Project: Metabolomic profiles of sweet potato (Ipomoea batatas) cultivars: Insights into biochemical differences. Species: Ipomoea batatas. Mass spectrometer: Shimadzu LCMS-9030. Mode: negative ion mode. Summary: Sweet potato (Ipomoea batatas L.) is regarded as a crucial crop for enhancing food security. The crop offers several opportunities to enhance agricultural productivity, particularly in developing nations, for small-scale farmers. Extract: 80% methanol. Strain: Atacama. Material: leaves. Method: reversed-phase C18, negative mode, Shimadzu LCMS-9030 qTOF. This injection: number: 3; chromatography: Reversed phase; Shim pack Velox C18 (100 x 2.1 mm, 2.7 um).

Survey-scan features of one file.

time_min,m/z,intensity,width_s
4.54,485.2400,2.9e3,8
4.54,577.2879,1.1e3,1
4.54,227.1292,2.2e3,6
4.54,482.9979,1.6e3,10
4.54,435.2150,2.3e3,7
4.54,623.3293,1.6e3,11
4.55,725.2469,1.0e3,17
4.56,193.0870,3.7e3,5
4.56,453.2264,2.3e3,6
4.56,577.2801,1.2e3,2
4.56,363.1947,2.4e3,6
4.56,395.2057,2.4e3,7
4.56,649.2830,1.3e3,8
4.57,620.2644,9.7e2,6
4.57,543.3186,1.5e3,5
4.57,172.8305,1.0e3,11
4.58,385.1554,1.7e3,4
4.58,455.2263,1.2e3,8
4.58,598.2814,3.4e3,6
4.59,587.3085,2.6e3,6
4.59,481.2034,2.3e3,8
4.59,613.3010,2.0e3,10
4.59,463.1973,1.1e3,12
4.60,437.2194,1.4e3,6
4.60,673.2894,1.1e3,4
4.60,727.2635,1.4e3,5
4.62,661.2522,1.0e3,6
4.62,677.2476,2.2e3,5
4.63,547.3135,2.0e3,5
4.63,615.2995,1.1e3,10
4.63,714.3656,1.1e3,6
4.63,537.2846,3.6e3,5
4.63,395.0095,3.9e3,6
4.63,678.2453,1.5e3,5
4.63,253.1449,1.1e3,5
4.64,338.0151,1.5e3,6
4.64,348.0439,1.4e3,6
4.64,509.2579,1.2e3,6
4.64,713.3617,2.4e3,6
4.64,577.2873,1.3e3,5
4.64,659.2345,1.2e3,5
4.65,358.0723,2.9e3,6
4.65,480.2119,2.0e3,9
4.67,397.2352,1.4e3,5
4.67,744.3300,1.0e3,9
4.67,604.2854,1.0e3,13
4.68,607.2444,1.3e3,9
4.68,745.3260,1.1e3,10
4.68,743.3252,3.2e3,9
4.68,707.3504,1.7e3,9
4.68,741.3127,1.7e3,10
4.69,753.3557,4.3e3,10
4.69,875.4146,1.4e3,6
4.69,354.0864,1.0e3,6
4.69,603.2822,2.5e3,17
4.70,751.3409,3.5e3,9
4.70,919.4402,1.1e3,5
4.70,605.3180,1.0e3,5
4.70,645.2577,1.7e3,9
4.70,705.3356,9.8e2,8
4.71,805.3106,1.0e3,6
4.73,329.2334,3.0e3,9
4.73,538.1058,1.4e3,25
4.73,561.2722,1.5e3,24
4.73,442.1912,1.3e3,6
4.73,595.2971,1.0e3,2
4.73,706.2555,9.8e2,5
4.74,519.2250,3.0e3,7
4.74,705.2543,1.8e3,5
4.75,223.1102,2.2e3,5
4.75,749.2456,1.5e3,5
4.75,729.2694,1.5e3,6
4.76,520.2287,1.3e3,5
4.76,641.2627,2.9e3,6
4.76,575.2135,1.2e3,5
4.76,685.2809,1.1e3,4
4.77,741.3555,1.2e3,6
4.78,731.3277,1.3e3,7
4.78,610.2600,1.2e3,9
4.78,525.2711,9.7e2,5
4.78,720.2658,1.9e3,5
4.78,771.2634,1.0e3,3
4.79,710.2373,1.2e3,5
4.79,642.2657,1.3e3,5
4.79,819.3669,9.8e2,10
4.80,565.2696,2.5e3,5
4.80,629.2264,1.2e3,6
4.80,477.2147,1.7e3,6
4.80,488.9812,1.5e3,7
4.80,417.1830,1.4e3,5
4.80,571.4003,1.3e3,6
4.80,599.2845,1.3e3,5
4.80,678.2335,1.1e3,8
4.81,578.2902,1.0e3,5
4.82,577.2879,2.2e3,6
4.82,567.2595,2.4e3,5
4.82,522.2483,2.0e3,5
4.82,569.2575,1.2e3,5
4.83,539.2143,1.6e3,5
4.83,620.2640,9.9e2,5
4.83,495.2251,9.7e2,5
4.83,619.2631,9.8e2,4
4.84,598.2814,3.5e3,5
4.84,285.2073,2.2e3,5
4.85,610.3013,1.0e3,6
4.86,545.2977,1.8e3,11
4.86,287.2230,4.1e3,5
4.86,583.2728,2.9e3,11
4.86,239.1291,1.8e3,6
4.87,361.1638,2.8e3,5
4.87,592.3061,2.3e3,11
4.87,580.2623,2.1e3,12
4.88,236.1054,2.3e3,5
4.88,329.1528,1.3e3,5
4.89,639.2721,1.1e3,7
4.89,221.1544,1.4e3,6
4.97,585.1657,1.0e3,6
4.97,611.1860,9.9e2,6
4.97,583.2165,4.2e3,6
4.97,477.2261,2.2e3,7
4.97,567.2219,1.9e3,5
4.97,993.4707,1.3e3,3
4.97,311.1866,1.1e3,6
4.98,194.0823,1.7e3,6
4.99,553.2279,4.2e3,6
4.99,621.2154,1.7e3,6
4.99,441.2506,1.3e3,5
4.99,521.2170,1.1e3,5
4.99,971.4878,1.5e3,4
4.99,609.2570,3.4e3,9
4.99,543.1991,1.5e3,6
5.00,739.2623,2.2e3,14
5.00,554.2316,1.3e3,6
5.00,170.8329,9.9e2,12
5.00,509.2377,1.5e3,5
5.00,475.2108,9.6e2,8
5.01,309.2072,2.3e3,5
5.01,298.8070,1.3e3,2
5.03,561.2089,1.8e3,9
5.04,495.2281,1.2e3,10
5.05,341.2338,3.3e3,11
5.06,435.2162,3.0e3,7
5.07,446.2483,1.3e3,5
5.07,571.3133,2.3e3,9
5.07,437.2136,1.2e3,7
5.08,307.1915,3.1e3,5
5.09,313.2388,1.1e3,5
5.09,289.1809,1.1e3,5
5.10,573.3284,2.2e3,6
5.13,591.2508,1.3e3,11
5.14,647.2722,3.8e3,6
5.14,603.2816,1.9e3,6
5.15,419.2204,1.5e3,5
5.16,309.2073,3.9e3,8
5.16,727.3326,3.5e3,11
5.16,738.3645,2.8e3,12
5.16,577.2300,2.0e3,10
5.16,735.3469,9.8e2,13
5.17,729.3318,1.5e3,12
5.17,691.3559,2.5e3,12
5.17,558.1206,1.8e3,6
5.17,728.3359,1.5e3,11
5.18,253.1031,2.5e3,7
5.20,591.2767,1.2e3,3
5.20,697.3667,2.2e3,6
5.22,479.2423,1.5e3,6
5.23,553.3029,2.6e3,6
5.23,593.1317,2.2e3,6
5.23,611.3081,1.1e3,7
5.23,591.2814,1.1e3,6
5.23,590.2826,9.8e2,12
5.24,285.1209,1.5e3,5
5.24,561.2896,1.5e3,7
5.26,559.2706,1.2e3,13
5.27,524.2952,2.4e3,7
5.27,305.1759,3.8e3,6
5.27,447.1348,1.9e3,7
5.28,549.1044,2.2e3,5
5.29,561.2790,2.0e3,4
5.30,653.4426,3.1e3,6
5.31,655.4415,1.3e3,5
5.35,611.2956,1.1e3,2
5.35,561.2886,1.9e3,5
5.36,235.9259,1.0e3,8
5.36,286.2387,2.5e3,5
5.36,551.2637,1.2e3,8
5.36,463.2016,2.4e3,7
5.37,427.2736,1.2e3,5
5.38,527.2877,1.2e3,7
5.39,611.2866,1.1e3,7
5.39,592.2981,1.0e3,5
5.39,563.2637,1.8e3,12
5.40,577.3147,1.1e3,12
5.41,879.6113,1.1e3,5
5.41,595.2782,1.0e3,8
5.41,257.1760,1.7e3,5
5.41,530.3059,1.0e3,12
5.42,576.3115,4.2e3,11
5.42,529.3026,3.1e3,12
5.42,244.4886,1.0e3,18
5.43,377.1949,1.1e3,5
5.43,375.1819,1.0e3,6
5.43,307.1918,2.3e3,6
5.45,451.2346,2.4e3,7
5.47,537.2134,1.0e3,4
5.48,578.3118,1.3e3,8
5.48,311.2201,1.2e3,6
5.48,469.2217,3.1e3,6
5.48,480.2692,1.0e3,5
5.49,479.2656,3.3e3,6
5.49,533.2891,9.8e2,12
5.50,471.2371,1.7e3,5
5.51,561.2931,1.2e3,5
5.51,541.2584,1.3e3,7
5.52,537.3080,2.9e3,6
5.52,574.2896,9.9e2,13
5.53,461.2317,3.9e3,12
5.53,573.2863,2.7e3,13
5.54,506.2849,2.2e3,6
5.55,507.2964,3.2e3,6
5.55,543.2709,1.6e3,5
5.59,353.1790,1.0e3,9
5.61,269.1314,1.6e3,9
5.61,567.2885,1.1e3,4
5.63,221.9468,1.2e3,11
5.67,233.1547,2.2e3,6
5.67,629.2267,2.1e3,6
5.68,311.2226,1.8e3,6
5.68,549.2383,1.6e3,9
5.74,283.1917,1.8e3,5
5.74,693.3353,2.2e3,6
5.76,277.1448,1.7e3,6
5.77,174.9559,1.1e3,17
5.77,453.2272,1.5e3,5
5.78,271.1918,1.1e3,6
5.79,463.2704,3.0e3,4
5.82,567.3183,1.3e3,5
5.84,463.2474,3.5e3,9
5.89,521.2531,1.2e3,6
5.89,355.1951,1.1e3,8
5.90,315.2545,1.1e3,7
5.93,477.2508,1.4e3,3
5.94,515.2632,1.1e3,7
5.94,695.3512,1.7e3,6
5.94,697.3226,1.1e3,6
5.97,112.9852,2.0e3,45
5.98,497.2524,2.3e3,5
5.99,741.1478,1.6e3,5
6.00,393.1376,1.1e3,5
6.00,420.0753,1.0e3,4
6.00,428.1061,1.4e3,4
6.00,418.0782,1.5e3,5
6.00,329.1896,1.4e3,4
6.00,295.2184,1.3e3,6
6.00,383.2237,1.1e3,5
6.00,429.1875,1.0e3,6
6.01,361.1998,2.4e3,5
6.01,564.2576,1.6e3,11
6.01,531.2814,2.9e3,4
6.01,438.1353,2.0e3,6
6.01,565.2557,1.2e3,3
6.02,576.2577,3.5e3,11
6.03,497.2478,2.6e3,2
6.03,643.2422,1.1e3,10
6.03,591.2590,2.5e3,8
6.03,501.2277,1.6e3,8
6.04,707.3510,3.8e3,6
6.05,499.2313,1.4e3,2
6.05,697.3217,1.1e3,7
6.05,551.2543,2.1e3,11
6.06,709.3223,1.5e3,7
6.06,567.2592,1.5e3,7
6.06,465.2658,2.3e3,1
6.06,498.2382,1.0e3,6
6.07,695.3509,2.1e3,5
6.07,532.2604,1.6e3,4
6.08,499.2450,3.5e3,6
6.08,625.2685,1.0e3,6
6.09,575.3095,1.5e3,5
6.09,627.2119,1.1e3,8
6.10,250.1449,3.3e3,6
6.10,565.2724,1.4e3,3
6.10,577.2565,1.5e3,10
6.11,719.2225,2.6e3,8
6.11,285.2073,2.6e3,5
6.12,497.2496,3.2e3,8
6.12,315.2542,1.5e3,6
6.12,311.2024,1.1e3,10
6.13,498.2556,9.8e2,8
6.13,465.2692,3.0e3,7
6.16,707.4670,1.2e3,14
6.16,832.5075,1.0e3,25
6.18,535.2691,1.6e3,2
6.18,545.2975,3.0e3,3
6.18,883.4196,1.1e3,5
6.19,847.3125,1.8e3,7
6.19,733.2411,1.2e3,6
6.19,839.3470,1.2e3,6
6.19,842.2661,1.0e3,2
6.19,769.2950,9.7e2,6
6.19,825.3309,2.1e3,7
6.19,712.0632,1.5e3,2
6.19,776.2872,1.5e3,7
6.19,771.2900,1.1e3,6
6.20,723.2536,3.8e3,7
6.20,715.2225,1.3e3,2
6.20,841.3256,3.7e3,7
6.20,723.7379,2.3e3,2
6.20,713.2826,2.2e3,2
6.20,675.5450,1.8e3,1
6.20,715.1136,1.6e3,2
6.20,713.0246,1.2e3,6
6.20,717.6598,1.2e3,4
6.20,539.2542,1.1e3,8
6.20,913.3491,1.1e3,5
6.20,716.0384,1.1e3,2
6.20,713.8235,1.0e3,3
6.21,941.5182,4.0e3,6
6.21,723.1345,3.0e3,6
6.21,759.3493,2.5e3,6
6.21,723.9702,1.9e3,6
6.21,715.5751,1.4e3,5
6.21,718.1712,1.2e3,5
6.21,713.6472,1.1e3,4
6.21,716.1235,1.1e3,5
6.21,826.3341,1.1e3,7
6.21,677.1553,1.1e3,2
6.21,714.1189,1.0e3,5
6.21,723.2878,4.0e3,3
6.21,724.9876,2.0e3,5
6.21,723.5705,1.8e3,5
6.21,718.4625,1.6e3,5
6.21,718.5412,1.6e3,3
6.21,712.5083,1.5e3,3
6.21,717.5547,1.4e3,4
6.21,715.4072,1.4e3,2
6.21,724.1044,1.3e3,6
6.21,713.0592,1.2e3,5
6.21,717.4072,1.1e3,2
6.21,676.2075,1.1e3,2
6.21,714.8102,1.1e3,2
6.21,717.6256,1.1e3,6
6.21,715.9998,1.1e3,3
6.21,717.1074,1.1e3,2
6.21,712.9615,1.0e3,5
6.21,722.9357,2.7e3,4
6.21,724.3266,2.6e3,6
6.21,777.2871,2.1e3,7
6.21,794.3005,1.9e3,7
6.21,920.3562,1.7e3,7
6.21,461.1516,1.5e3,5
6.21,723.5060,1.4e3,8
6.21,718.3140,1.4e3,3
6.21,724.8033,1.3e3,6
6.21,726.6557,1.3e3,5
6.21,718.7016,1.2e3,2
6.21,725.0724,1.2e3,5
6.21,717.7787,1.1e3,2
6.21,714.7523,1.0e3,2
6.22,722.8752,3.8e3,5
6.22,788.3539,2.1e3,6
6.22,724.1649,1.7e3,6
6.22,714.4422,1.4e3,2
6.22,765.3577,1.2e3,5
6.22,715.0641,1.1e3,4
6.22,715.8266,1.0e3,3
6.22,722.7158,3.3e3,5
6.22,711.9303,2.0e3,3
6.22,715.6823,1.6e3,4
6.22,725.5352,1.5e3,4
6.22,723.7612,1.4e3,1
6.22,713.0936,1.4e3,2
6.22,717.5000,1.4e3,2
6.22,712.4234,1.3e3,5
6.22,718.5599,1.2e3,2
6.22,716.4819,1.1e3,3
6.22,713.7849,1.1e3,6
6.23,722.5893,4.3e3,4
6.23,722.7790,4.2e3,5
6.23,443.1412,4.1e3,6
6.23,765.3916,2.0e3,5
6.23,920.8582,1.8e3,6
6.23,724.0371,1.8e3,6
6.23,723.9075,1.7e3,5
6.23,715.0908,1.4e3,2
6.23,719.4774,1.4e3,3
6.23,711.8950,1.3e3,3
6.23,717.4509,1.2e3,2
6.23,714.9309,1.2e3,6
6.23,715.9055,1.1e3,4
6.23,724.6498,1.0e3,4
6.23,723.8743,3.0e3,2
6.23,397.0490,2.7e3,4
6.23,277.2173,2.6e3,5
6.23,676.2723,2.1e3,4
6.23,718.0493,2.1e3,1
6.23,713.1838,1.7e3,1
6.23,716.2140,1.6e3,3
6.23,779.3742,1.5e3,5
6.23,717.5928,1.4e3,3
